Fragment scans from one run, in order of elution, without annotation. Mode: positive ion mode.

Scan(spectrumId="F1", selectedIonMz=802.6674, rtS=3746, msms=[
    (759.655, 7),
    (661.721, 12),
    (660.783, 2),
    (186.018, 3),
    (184.988, 17),
    (184.009, 100)
])

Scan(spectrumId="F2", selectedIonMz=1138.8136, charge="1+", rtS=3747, msms=[
    (1121.043, 3),
    (977.420, 2),
    (976.766, 39),
    (814.821, 22),
    (652.782, 100),
    (634.744, 19)
])

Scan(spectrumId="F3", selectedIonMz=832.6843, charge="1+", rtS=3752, msms=[
    (814.710, 21),
    (789.529, 8),
    (773.651, 4),
    (691.773, 4),
    (670.777, 7),
    (647.699, 8),
    (633.663, 9),
    (474.432, 100),
    (472.490, 8),
    (446.390, 53),
    (420.413, 8),
    (387.299, 11),
    (359.271, 12),
    (184.020, 4)
])

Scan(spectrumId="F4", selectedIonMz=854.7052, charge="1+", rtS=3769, msms=[
    (795.610, 6),
    (713.600, 2),
    (671.612, 9),
    (310.308, 3),
    (222.016, 2),
    (186.078, 7),
    (185.077, 9),
    (184.073, 100),
    (162.956, 3),
    (124.999, 3)
])

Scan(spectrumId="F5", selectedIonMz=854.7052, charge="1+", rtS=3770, msms=[
    (837.690, 10),
    (836.889, 41),
    (817.937, 9),
    (816.827, 10),
    (815.959, 24),
    (811.702, 22),
    (796.719, 15),
    (795.640, 100),
    (713.790, 35),
    (713.010, 8),
    (674.648, 11),
    (669.644, 12),
    (655.724, 49),
    (183.948, 15)
])

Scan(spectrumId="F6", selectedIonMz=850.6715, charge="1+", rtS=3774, msms=[
    (850.673, 100),
    (184.073, 23),
    (125.000, 1)
])

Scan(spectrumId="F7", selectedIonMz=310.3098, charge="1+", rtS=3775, msms=[
    (310.382, 1),
    (310.337, 11),
    (310.309, 100),
    (310.249, 1),
    (310.233, 1),
    (310.216, 1),
    (310.201, 1),
    (310.184, 1),
    (309.326, 77),
    (309.252, 1),
    (309.219, 1)
])

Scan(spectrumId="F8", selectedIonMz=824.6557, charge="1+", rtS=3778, msms=[
    (765.668, 23),
    (764.620, 12),
    (683.682, 100),
    (644.722, 2),
    (183.966, 61)
])

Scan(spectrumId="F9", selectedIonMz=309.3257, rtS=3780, msms=[
    (309.326, 100),
    (309.269, 1),
    (309.253, 1),
    (309.236, 1),
    (309.220, 1),
    (309.204, 1)
])

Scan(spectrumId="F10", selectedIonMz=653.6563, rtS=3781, msms=[
    (635.654, 100),
    (617.654, 3),
    (597.439, 3),
    (595.604, 6),
    (369.391, 6),
    (328.340, 5),
    (327.334, 4),
    (302.305, 4),
    (285.298, 10),
    (284.294, 14),
    (268.264, 4),
    (267.289, 3),
    (266.284, 6),
    (109.101, 3)
])

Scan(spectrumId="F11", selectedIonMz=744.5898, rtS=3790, msms=[
    (727.565, 3),
    (726.648, 16),
    (603.611, 60),
    (589.615, 2),
    (504.443, 6),
    (480.487, 2),
    (420.354, 10),
    (406.357, 30),
    (392.328, 15),
    (378.318, 18),
    (364.257, 6),
    (353.405, 4),
    (339.320, 6),
    (184.001, 100)
])

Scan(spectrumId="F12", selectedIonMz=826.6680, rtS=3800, msms=[
    (767.683, 9),
    (766.705, 5),
    (725.642, 2),
    (685.714, 91),
    (627.603, 14),
    (185.017, 3),
    (183.992, 100)
])

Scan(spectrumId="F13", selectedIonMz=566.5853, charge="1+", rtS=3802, msms=[
    (548.632, 4),
    (300.338, 15),
    (295.281, 3),
    (267.278, 100),
    (239.238, 2)
])

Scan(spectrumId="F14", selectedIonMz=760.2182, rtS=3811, msms=[
    (417.034, 19),
    (415.037, 16),
    (355.070, 16),
    (343.015, 16),
    (341.017, 16),
    (340.292, 20),
    (339.289, 21),
    (299.061, 24),
    (283.048, 18),
    (282.052, 16),
    (281.051, 40),
    (221.084, 20),
    (184.073, 100),
    (149.045, 22)
])

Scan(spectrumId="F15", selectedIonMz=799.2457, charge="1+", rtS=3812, msms=[
    (781.853, 10),
    (780.704, 8),
    (740.718, 18),
    (739.681, 89),
    (738.885, 14),
    (658.784, 5),
    (657.808, 14),
    (618.957, 3),
    (616.725, 3),
    (615.734, 3),
    (613.770, 3),
    (265.287, 4),
    (185.023, 6),
    (183.995, 100)
])

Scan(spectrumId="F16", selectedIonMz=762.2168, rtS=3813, msms=[
    (621.666, 29),
    (620.640, 100),
    (507.114, 60),
    (506.133, 33),
    (505.118, 53),
    (504.252, 14),
    (433.086, 21),
    (432.082, 17),
    (431.111, 39),
    (284.021, 15),
    (283.021, 51),
    (281.986, 30),
    (280.977, 39),
    (183.982, 94)
])

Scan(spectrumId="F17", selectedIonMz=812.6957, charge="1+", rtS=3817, msms=[
    (812.694, 11),
    (753.601, 6),
    (752.592, 3),
    (650.644, 73),
    (632.633, 3),
    (629.606, 6),
    (628.602, 7),
    (384.384, 5),
    (265.273, 4),
    (264.268, 16),
    (207.998, 12),
    (184.073, 100),
    (146.981, 7),
    (125.000, 3)
])

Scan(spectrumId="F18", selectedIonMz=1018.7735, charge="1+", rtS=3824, msms=[
    (1001.864, 16),
    (1000.847, 41),
    (963.055, 12),
    (960.900, 11),
    (959.666, 16),
    (958.845, 44),
    (942.882, 16),
    (856.728, 100),
    (838.952, 21),
    (826.879, 14),
    (676.742, 26),
    (414.109, 11),
    (407.299, 12),
    (406.259, 20)
])

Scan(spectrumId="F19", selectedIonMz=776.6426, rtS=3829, msms=[
    (776.640, 8),
    (652.600, 4),
    (186.077, 8),
    (185.077, 22),
    (184.073, 100),
    (125.000, 3)
])

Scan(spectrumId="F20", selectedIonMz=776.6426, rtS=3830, msms=[
    (758.675, 3),
    (733.678, 2),
    (652.668, 8),
    (635.647, 8),
    (591.603, 5),
    (392.310, 8),
    (385.343, 3),
    (185.954, 8),
    (184.968, 27),
    (183.996, 100)
])

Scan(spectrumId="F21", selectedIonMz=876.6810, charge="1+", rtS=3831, msms=[
    (859.724, 2),
    (858.801, 4),
    (833.690, 2),
    (817.703, 17),
    (816.731, 19),
    (815.786, 2),
    (794.729, 4),
    (736.276, 3),
    (735.672, 91),
    (691.721, 35),
    (690.895, 4),
    (689.762, 6),
    (592.364, 3),
    (183.964, 100)
])

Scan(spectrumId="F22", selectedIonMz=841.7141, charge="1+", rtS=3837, msms=[
    (823.758, 26),
    (782.660, 3),
    (679.732, 13),
    (678.718, 3),
    (656.701, 3),
    (183.998, 100)
])

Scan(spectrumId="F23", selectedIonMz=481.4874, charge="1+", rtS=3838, msms=[
    (481.488, 51),
    (427.464, 17),
    (426.516, 100),
    (407.502, 3)
])

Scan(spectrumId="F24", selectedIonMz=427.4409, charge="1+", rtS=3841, msms=[
    (407.480, 67),
    (357.434, 63),
    (343.401, 84),
    (329.355, 60),
    (315.321, 100),
    (314.363, 64),
    (301.319, 70),
    (300.328, 65),
    (287.300, 64),
    (286.292, 60),
    (273.341, 52),
    (272.332, 65),
    (258.246, 61),
    (244.231, 53)
])

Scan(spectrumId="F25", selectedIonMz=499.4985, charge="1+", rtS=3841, msms=[
    (482.440, 6),
    (481.569, 100),
    (480.758, 26),
    (479.535, 4),
    (439.404, 3),
    (427.509, 12)
])

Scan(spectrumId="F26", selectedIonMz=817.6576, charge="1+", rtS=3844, msms=[
    (799.760, 15),
    (632.745, 4),
    (185.960, 5),
    (184.981, 21),
    (183.982, 100)
])

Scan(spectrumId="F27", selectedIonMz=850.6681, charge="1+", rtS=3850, msms=[
    (832.949, 2),
    (807.687, 100),
    (791.739, 36),
    (790.766, 18),
    (790.071, 2),
    (768.809, 2),
    (752.791, 2),
    (727.828, 6),
    (709.759, 69),
    (687.771, 3),
    (667.699, 2),
    (651.618, 2),
    (184.027, 59)
])

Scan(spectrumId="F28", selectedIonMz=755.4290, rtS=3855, msms=[
    (739.380, 3),
    (738.552, 78),
    (737.610, 28),
    (735.626, 3),
    (695.651, 6),
    (614.714, 3),
    (392.350, 2),
    (381.454, 79),
    (379.394, 100),
    (342.083, 9),
    (341.154, 10),
    (340.152, 25),
    (292.354, 2),
    (153.170, 3)
])

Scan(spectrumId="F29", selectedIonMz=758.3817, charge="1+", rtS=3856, msms=[
    (740.711, 30),
    (740.077, 5),
    (617.643, 3),
    (503.191, 5),
    (448.386, 4),
    (446.511, 5),
    (420.362, 100),
    (392.301, 72),
    (390.415, 4),
    (367.448, 18),
    (364.283, 45),
    (339.289, 17),
    (281.033, 5),
    (184.020, 13)
])

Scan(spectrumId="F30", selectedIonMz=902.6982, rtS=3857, msms=[
    (884.934, 4),
    (884.010, 2),
    (843.732, 8),
    (842.724, 17),
    (761.747, 19),
    (760.733, 3),
    (719.827, 4),
    (717.838, 3),
    (592.526, 8),
    (574.621, 2),
    (183.992, 100)
])

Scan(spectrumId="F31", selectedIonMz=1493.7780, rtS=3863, msms=[
    (1215.012, 27),
    (1213.909, 31),
    (1012.090, 19),
    (921.703, 20),
    (910.024, 23),
    (897.398, 37),
    (893.659, 29),
    (891.642, 100),
    (877.728, 23),
    (852.842, 24),
    (746.663, 22),
    (733.743, 54),
    (718.671, 36),
    (708.733, 26)
])

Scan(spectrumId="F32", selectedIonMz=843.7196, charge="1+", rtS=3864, msms=[
    (825.735, 23),
    (784.699, 4),
    (783.842, 4),
    (185.963, 6),
    (184.976, 17),
    (183.955, 100)
])

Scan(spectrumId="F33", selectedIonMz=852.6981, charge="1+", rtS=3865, msms=[
    (852.687, 2),
    (711.628, 11),
    (425.399, 10),
    (184.073, 100),
    (125.000, 3)
])

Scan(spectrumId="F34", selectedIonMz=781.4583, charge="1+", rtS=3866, msms=[
    (738.547, 15),
    (737.544, 20),
    (661.612, 9),
    (657.629, 16),
    (656.621, 100),
    (655.618, 14),
    (654.613, 7),
    (362.377, 8),
    (307.298, 6),
    (184.073, 21),
    (164.008, 35),
    (146.982, 33),
    (120.966, 34),
    (95.085, 6)
])

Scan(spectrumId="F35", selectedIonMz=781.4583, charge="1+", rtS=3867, msms=[
    (763.750, 17),
    (738.677, 55),
    (737.679, 73),
    (722.645, 15),
    (721.583, 20),
    (683.752, 27),
    (657.749, 32),
    (656.752, 96),
    (655.765, 13),
    (640.734, 100),
    (639.741, 25),
    (421.424, 16),
    (420.456, 16),
    (392.300, 17)
])

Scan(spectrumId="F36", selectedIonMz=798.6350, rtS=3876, msms=[
    (780.700, 24),
    (739.663, 100),
    (738.667, 62),
    (474.444, 28),
    (460.398, 91),
    (446.400, 6),
    (407.466, 7),
    (406.351, 8),
    (404.396, 8),
    (392.312, 19),
    (390.313, 7),
    (378.313, 7),
    (339.325, 13),
    (184.012, 36)
])

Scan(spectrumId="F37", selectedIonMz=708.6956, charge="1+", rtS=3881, msms=[
    (682.028, 5),
    (607.390, 31),
    (582.365, 16),
    (581.363, 15),
    (573.177, 6),
    (551.328, 46),
    (495.266, 24),
    (456.222, 7),
    (455.222, 13),
    (307.733, 6),
    (186.077, 16),
    (185.077, 20),
    (184.073, 100),
    (146.981, 14)
])

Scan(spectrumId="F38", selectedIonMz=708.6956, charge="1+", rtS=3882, msms=[
    (691.670, 73),
    (690.710, 38),
    (673.864, 9),
    (663.501, 100),
    (653.543, 85),
    (651.888, 8),
    (650.754, 20),
    (585.680, 16),
    (582.470, 37),
    (581.523, 31),
    (580.848, 9),
    (563.707, 30),
    (184.986, 6),
    (184.067, 15)
])

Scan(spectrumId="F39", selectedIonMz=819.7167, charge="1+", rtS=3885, msms=[
    (186.077, 10),
    (185.077, 24),
    (184.073, 100),
    (125.000, 4)
])

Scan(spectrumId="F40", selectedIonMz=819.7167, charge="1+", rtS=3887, msms=[
    (801.812, 13),
    (760.596, 2),
    (634.744, 2),
    (185.992, 12),
    (184.993, 28),
    (184.009, 100)
])

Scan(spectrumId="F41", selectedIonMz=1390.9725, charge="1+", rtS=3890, msms=[
    (1373.223, 79),
    (1372.559, 100),
    (1355.294, 56),
    (1332.320, 47),
    (1319.476, 51),
    (1302.008, 89),
    (1251.567, 49),
    (1219.128, 82),
    (969.729, 52),
    (938.723, 48),
    (824.629, 68),
    (788.532, 58),
    (728.568, 60),
    (667.821, 55)
])

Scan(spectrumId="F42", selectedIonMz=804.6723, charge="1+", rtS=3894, msms=[
    (680.757, 5),
    (185.989, 3),
    (185.003, 18),
    (184.031, 100)
])

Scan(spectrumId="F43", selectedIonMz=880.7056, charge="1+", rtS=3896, msms=[
    (871.936, 2),
    (862.918, 5),
    (821.776, 15),
    (820.785, 7),
    (798.731, 10),
    (739.736, 27),
    (738.859, 3),
    (697.710, 4),
    (593.721, 2),
    (511.733, 3),
    (510.677, 5),
    (185.967, 7),
    (184.971, 24),
    (183.991, 100)
])

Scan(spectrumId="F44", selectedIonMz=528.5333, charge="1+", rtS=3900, msms=[
    (528.541, 100),
    (520.841, 4),
    (520.051, 5),
    (519.408, 6),
    (511.585, 39),
    (510.589, 35),
    (493.544, 7),
    (473.360, 4),
    (416.444, 3),
    (388.376, 4),
    (387.395, 10),
    (380.262, 4),
    (204.256, 7),
    (203.179, 17)
])

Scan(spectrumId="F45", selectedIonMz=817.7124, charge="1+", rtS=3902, msms=[
    (800.820, 11),
    (185.020, 15),
    (184.037, 100)
])

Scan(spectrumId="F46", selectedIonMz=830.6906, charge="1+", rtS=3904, msms=[
    (812.982, 4),
    (787.670, 3),
    (771.712, 3),
    (689.697, 21),
    (688.719, 2),
    (185.955, 8),
    (184.944, 26),
    (183.940, 100)
])

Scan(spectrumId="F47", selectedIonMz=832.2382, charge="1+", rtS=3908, msms=[
    (415.037, 24),
    (400.984, 13),
    (359.028, 17),
    (355.070, 100),
    (341.018, 26),
    (299.062, 30),
    (285.010, 21),
    (281.051, 48),
    (266.999, 12),
    (239.095, 14),
    (225.043, 15),
    (221.084, 50),
    (184.073, 55),
    (149.045, 30)
])

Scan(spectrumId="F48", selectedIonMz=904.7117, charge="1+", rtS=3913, msms=[
    (887.870, 7),
    (886.840, 7),
    (885.828, 3),
    (846.762, 3),
    (845.688, 9),
    (844.646, 18),
    (843.891, 3),
    (822.716, 5),
    (763.739, 11),
    (721.746, 5),
    (592.561, 8),
    (520.476, 2),
    (184.989, 3),
    (183.969, 100)
])

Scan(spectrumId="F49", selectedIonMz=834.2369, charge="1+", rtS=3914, msms=[
    (415.035, 20),
    (359.029, 20),
    (357.067, 72),
    (356.070, 53),
    (355.070, 100),
    (341.016, 24),
    (299.061, 36),
    (285.009, 22),
    (283.048, 23),
    (281.051, 48),
    (225.043, 28),
    (221.084, 69),
    (184.073, 44),
    (149.045, 49)
])

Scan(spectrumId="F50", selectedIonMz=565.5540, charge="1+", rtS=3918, msms=[
    (547.594, 15),
    (379.406, 13),
    (309.263, 100),
    (297.245, 35),
    (291.244, 34),
    (281.177, 19),
    (253.200, 45),
    (239.140, 16),
    (197.126, 18),
    (183.117, 30),
    (169.068, 24),
    (155.048, 18),
    (141.027, 18),
    (127.031, 15)
])

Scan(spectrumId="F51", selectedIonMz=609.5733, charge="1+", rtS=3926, msms=[
    (591.691, 100),
    (590.736, 12),
    (573.651, 4),
    (367.373, 9),
    (339.387, 7),
    (313.300, 21),
    (285.230, 5),
    (269.335, 10),
    (268.261, 30),
    (267.240, 31),
    (250.240, 5),
    (249.249, 5)
])

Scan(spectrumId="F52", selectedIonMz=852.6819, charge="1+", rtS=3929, msms=[
    (834.907, 2),
    (793.724, 41),
    (792.723, 52),
    (791.744, 4),
    (711.745, 75),
    (690.780, 23),
    (674.779, 6),
    (672.777, 58),
    (669.765, 2),
    (566.589, 2),
    (184.033, 100)
])

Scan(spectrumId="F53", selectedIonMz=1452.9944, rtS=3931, msms=[
    (1435.235, 50),
    (878.586, 69),
    (877.591, 100),
    (875.612, 34),
    (856.896, 28),
    (852.580, 58),
    (851.644, 73),
    (850.701, 87),
    (849.641, 45),
    (828.745, 49),
    (602.617, 35),
    (601.763, 35),
    (600.696, 56),
    (599.477, 34)
])

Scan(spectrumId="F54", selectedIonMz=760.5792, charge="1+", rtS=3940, msms=[
    (742.693, 11),
    (741.841, 2),
    (619.634, 8),
    (448.370, 27),
    (420.333, 11),
    (392.317, 25),
    (369.383, 6),
    (364.239, 8),
    (313.267, 3),
    (183.978, 100)
])

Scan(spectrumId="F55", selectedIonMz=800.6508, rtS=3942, msms=[
    (783.864, 2),
    (782.756, 7),
    (781.806, 3),
    (741.688, 20),
    (740.677, 42),
    (739.677, 4),
    (659.693, 9),
    (504.496, 3),
    (474.435, 6),
    (183.986, 100)
])

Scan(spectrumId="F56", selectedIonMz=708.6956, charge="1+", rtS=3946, msms=[
    (607.392, 10),
    (551.325, 21),
    (523.177, 6),
    (495.259, 12),
    (480.223, 7),
    (428.928, 6),
    (423.498, 6),
    (381.299, 6),
    (339.888, 6),
    (295.993, 6),
    (268.108, 7),
    (264.267, 13),
    (185.076, 31),
    (184.073, 100)
])

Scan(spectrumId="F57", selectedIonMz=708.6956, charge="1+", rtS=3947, msms=[
    (708.700, 100),
    (691.702, 24),
    (690.808, 26),
    (673.705, 4),
    (663.576, 29),
    (653.641, 6),
    (650.716, 34),
    (632.767, 12),
    (603.597, 4),
    (437.484, 3),
    (411.447, 6),
    (409.372, 10),
    (185.102, 3),
    (184.043, 6)
])

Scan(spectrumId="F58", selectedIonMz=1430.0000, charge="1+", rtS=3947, msms=[
    (1412.227, 78),
    (1385.154, 22),
    (857.755, 22),
    (855.516, 51),
    (854.500, 26),
    (853.422, 26),
    (852.582, 100),
    (851.486, 31),
    (820.735, 18),
    (602.545, 31),
    (601.801, 21),
    (578.659, 29),
    (576.561, 19),
    (575.566, 19)
])

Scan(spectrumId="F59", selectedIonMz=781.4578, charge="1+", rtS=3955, msms=[
    (764.437, 23),
    (763.792, 8),
    (657.733, 3),
    (656.739, 6),
    (407.393, 100),
    (389.447, 39),
    (339.990, 15)
])

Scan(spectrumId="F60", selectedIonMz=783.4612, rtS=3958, msms=[
    (766.585, 41),
    (765.694, 27),
    (764.957, 8),
    (724.636, 12),
    (723.605, 27),
    (409.486, 72),
    (408.475, 74),
    (407.452, 100),
    (391.448, 29),
    (390.451, 28),
    (389.464, 38),
    (342.043, 12),
    (341.057, 8),
    (340.023, 18)
])

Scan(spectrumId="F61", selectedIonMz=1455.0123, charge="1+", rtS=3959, msms=[
    (1437.020, 30),
    (879.591, 61),
    (878.561, 96),
    (877.675, 78),
    (876.670, 49),
    (853.538, 33),
    (852.618, 65),
    (851.636, 100),
    (850.525, 31),
    (849.600, 33),
    (603.638, 30),
    (602.479, 89),
    (601.519, 44),
    (575.533, 27)
])

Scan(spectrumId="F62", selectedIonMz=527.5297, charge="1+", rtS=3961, msms=[
    (308.213, 100),
    (292.953, 91),
    (216.246, 91)
])

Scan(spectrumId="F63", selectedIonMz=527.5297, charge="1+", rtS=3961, msms=[
    (510.611, 4),
    (509.600, 100),
    (453.461, 2)
])

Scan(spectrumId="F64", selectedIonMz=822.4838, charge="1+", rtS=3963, msms=[
    (805.761, 4),
    (804.892, 10),
    (804.175, 3),
    (779.717, 7),
    (763.647, 80),
    (724.661, 2),
    (698.865, 4),
    (681.759, 5),
    (639.764, 4),
    (551.503, 2),
    (479.527, 2),
    (462.503, 4),
    (440.454, 4),
    (183.991, 100)
])

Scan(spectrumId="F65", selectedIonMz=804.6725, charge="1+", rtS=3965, msms=[
    (185.980, 4),
    (184.979, 19),
    (183.988, 100)
])

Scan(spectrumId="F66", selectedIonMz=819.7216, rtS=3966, msms=[
    (801.794, 15),
    (634.717, 7),
    (185.980, 9),
    (184.987, 26),
    (184.022, 100)
])

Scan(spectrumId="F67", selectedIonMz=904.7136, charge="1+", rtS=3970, msms=[
    (887.863, 5),
    (886.935, 13),
    (886.031, 5),
    (846.795, 3),
    (845.745, 6),
    (844.806, 10),
    (843.896, 4),
    (763.716, 67),
    (721.747, 4),
    (605.789, 3),
    (592.481, 9),
    (578.705, 4),
    (577.583, 7),
    (183.957, 100)
])

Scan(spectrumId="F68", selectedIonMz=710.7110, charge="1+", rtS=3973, msms=[
    (693.733, 100),
    (692.983, 47),
    (652.723, 65),
    (549.568, 38),
    (521.532, 80),
    (507.615, 12),
    (493.481, 59),
    (467.554, 18),
    (465.457, 60),
    (439.416, 33),
    (437.430, 24),
    (411.364, 81),
    (325.287, 33),
    (283.296, 12)
])

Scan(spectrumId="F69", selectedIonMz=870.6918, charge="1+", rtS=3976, msms=[
    (852.915, 8),
    (851.962, 3),
    (812.698, 5),
    (811.656, 6),
    (685.712, 5),
    (183.942, 100)
])

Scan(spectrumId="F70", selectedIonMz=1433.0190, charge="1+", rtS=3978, msms=[
    (1415.233, 99),
    (1400.996, 39),
    (1397.286, 39),
    (1000.892, 43),
    (905.867, 41),
    (858.528, 75),
    (856.649, 54),
    (850.631, 75),
    (849.510, 100),
    (843.669, 42),
    (837.595, 38),
    (702.213, 51),
    (607.631, 47),
    (575.609, 49)
])

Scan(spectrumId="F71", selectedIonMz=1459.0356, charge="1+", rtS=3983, msms=[
    (1445.985, 29),
    (1441.187, 63),
    (1423.381, 27),
    (1404.327, 27),
    (1399.117, 37),
    (1189.885, 26),
    (884.552, 33),
    (876.712, 75),
    (875.709, 87),
    (858.684, 66),
    (857.614, 100),
    (850.560, 25),
    (849.778, 60),
    (639.510, 25)
])

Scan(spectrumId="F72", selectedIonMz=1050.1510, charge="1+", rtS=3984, msms=[
    (527.586, 4),
    (526.582, 50),
    (525.579, 100),
    (524.576, 54),
    (296.331, 3),
    (268.300, 3)
])

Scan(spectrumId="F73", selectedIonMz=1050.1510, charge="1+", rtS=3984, msms=[
    (526.510, 34),
    (525.601, 100),
    (524.777, 67)
])

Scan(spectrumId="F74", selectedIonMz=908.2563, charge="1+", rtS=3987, msms=[
    (361.026, 33),
    (359.028, 54),
    (357.067, 57),
    (356.070, 44),
    (355.070, 100),
    (343.015, 46),
    (342.018, 35),
    (341.017, 83),
    (299.061, 36),
    (281.051, 63),
    (225.043, 44),
    (221.084, 95),
    (184.073, 90),
    (149.045, 73)
])

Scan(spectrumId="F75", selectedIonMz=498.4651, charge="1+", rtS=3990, msms=[
    (481.551, 100),
    (480.624, 72)
])

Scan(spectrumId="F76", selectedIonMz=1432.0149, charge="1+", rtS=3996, msms=[
    (1414.358, 86),
    (1413.492, 100),
    (1388.078, 26),
    (1371.900, 42),
    (1346.401, 28),
    (1314.975, 31),
    (1309.117, 36),
    (1232.791, 37),
    (857.609, 35),
    (833.607, 40),
    (730.545, 29),
    (605.679, 27),
    (576.853, 36),
    (576.175, 26)
])

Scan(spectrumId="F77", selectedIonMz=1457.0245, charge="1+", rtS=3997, msms=[
    (881.546, 48),
    (880.641, 76),
    (879.670, 100),
    (878.534, 58),
    (877.637, 32),
    (853.555, 60),
    (852.583, 74),
    (851.606, 79),
    (850.672, 29),
    (849.911, 31),
    (604.583, 38),
    (578.516, 31),
    (577.575, 30),
    (576.603, 36)
])

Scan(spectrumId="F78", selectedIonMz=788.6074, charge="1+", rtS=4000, msms=[
    (770.844, 6),
    (769.906, 4),
    (647.719, 57),
    (603.639, 9),
    (449.466, 2),
    (393.434, 4),
    (392.438, 3),
    (185.054, 3),
    (184.028, 100)
])

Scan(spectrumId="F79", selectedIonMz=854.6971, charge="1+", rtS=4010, msms=[
    (835.992, 2),
    (811.776, 3),
    (810.802, 4),
    (795.788, 11),
    (794.719, 13),
    (713.751, 5),
    (671.807, 2),
    (184.001, 100)
])

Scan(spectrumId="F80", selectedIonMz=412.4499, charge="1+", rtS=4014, msms=[
    (368.431, 7),
    (300.323, 100),
    (284.325, 32),
    (283.280, 53),
    (282.309, 76)
])

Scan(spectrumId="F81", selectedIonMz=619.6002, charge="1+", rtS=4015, msms=[
    (601.720, 15),
    (391.462, 13),
    (373.420, 7),
    (363.409, 100),
    (345.378, 53),
    (297.296, 6),
    (247.221, 5),
    (233.213, 6),
    (219.187, 5),
    (165.110, 5),
    (151.141, 5),
    (149.055, 5),
    (137.051, 5),
    (135.033, 5)
])

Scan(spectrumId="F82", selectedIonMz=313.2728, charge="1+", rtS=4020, msms=[
    (295.185, 13),
    (257.206, 100),
    (239.187, 95),
    (221.252, 11),
    (151.183, 11),
    (137.063, 12),
    (123.072, 18),
    (111.107, 11),
    (109.056, 32),
    (97.049, 19),
    (95.009, 36),
    (85.056, 12),
    (83.109, 22),
    (81.037, 28)
])

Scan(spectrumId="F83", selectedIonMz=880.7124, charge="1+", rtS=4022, msms=[
    (863.895, 5),
    (862.844, 7),
    (821.659, 8),
    (820.797, 4),
    (739.666, 36),
    (605.622, 8),
    (604.558, 5),
    (592.574, 4),
    (581.573, 4),
    (580.586, 4),
    (579.652, 3),
    (577.537, 4),
    (184.858, 7),
    (183.954, 100)
])

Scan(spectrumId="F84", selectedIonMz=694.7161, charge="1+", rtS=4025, msms=[
    (677.830, 24),
    (676.781, 100),
    (676.091, 11),
    (662.859, 8),
    (659.817, 13),
    (640.515, 7),
    (636.695, 93),
    (631.660, 11),
    (425.462, 6),
    (355.394, 8),
    (343.399, 6),
    (311.148, 7),
    (309.311, 10),
    (184.130, 5)
])

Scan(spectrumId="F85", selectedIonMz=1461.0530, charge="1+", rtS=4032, msms=[
    (1443.403, 30),
    (1399.517, 35),
    (1383.303, 23),
    (1238.222, 23),
    (886.651, 40),
    (885.728, 100),
    (881.810, 25),
    (880.460, 31),
    (877.571, 74),
    (862.453, 22),
    (858.564, 44),
    (839.564, 28),
    (585.605, 28),
    (562.849, 49)
])

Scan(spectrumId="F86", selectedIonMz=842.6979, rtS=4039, msms=[
    (824.850, 13),
    (823.956, 2),
    (783.709, 6),
    (782.666, 3),
    (718.820, 3),
    (701.797, 12),
    (657.781, 4),
    (523.544, 3),
    (504.465, 3),
    (503.523, 3),
    (476.477, 3),
    (475.502, 4),
    (474.467, 3),
    (184.003, 100)
])

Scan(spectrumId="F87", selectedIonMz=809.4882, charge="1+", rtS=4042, msms=[
    (792.542, 16),
    (791.865, 7),
    (749.652, 2),
    (435.496, 100),
    (434.862, 8),
    (417.468, 48),
    (340.029, 16)
])

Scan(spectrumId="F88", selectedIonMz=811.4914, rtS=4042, msms=[
    (794.484, 43),
    (793.793, 23),
    (793.006, 12),
    (768.863, 5),
    (767.706, 15),
    (752.718, 26),
    (751.712, 42),
    (435.485, 100),
    (418.513, 32),
    (417.494, 44),
    (342.065, 19),
    (341.075, 8),
    (340.096, 15),
    (184.103, 5)
])

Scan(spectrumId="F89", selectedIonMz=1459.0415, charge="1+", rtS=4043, msms=[
    (1441.327, 76),
    (1440.266, 88),
    (1380.178, 41),
    (897.727, 86),
    (880.537, 60),
    (879.304, 100),
    (854.626, 56),
    (853.549, 51),
    (850.623, 55),
    (606.656, 47),
    (604.608, 74),
    (603.703, 63),
    (579.737, 48),
    (575.606, 42)
])

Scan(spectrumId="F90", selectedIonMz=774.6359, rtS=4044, msms=[
    (756.816, 5),
    (731.634, 3),
    (633.663, 5),
    (538.742, 4),
    (390.301, 3),
    (183.983, 100)
])

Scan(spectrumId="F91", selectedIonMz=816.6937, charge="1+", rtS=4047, msms=[
    (799.768, 2),
    (798.797, 14),
    (797.872, 2),
    (675.705, 25),
    (631.625, 3),
    (478.448, 5),
    (477.418, 7),
    (476.443, 3),
    (394.326, 2),
    (393.325, 3),
    (392.332, 3),
    (184.999, 6),
    (183.978, 100)
])

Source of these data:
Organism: Homo sapiens
Instrument: LTQ Orbitrap Velos
Preparation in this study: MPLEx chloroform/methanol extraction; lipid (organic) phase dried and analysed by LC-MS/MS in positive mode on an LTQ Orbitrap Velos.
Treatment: mock infection
Time: 18 hours
Material: Calu-3 2B4 cells
Method: lipidomics, positive mode
Study: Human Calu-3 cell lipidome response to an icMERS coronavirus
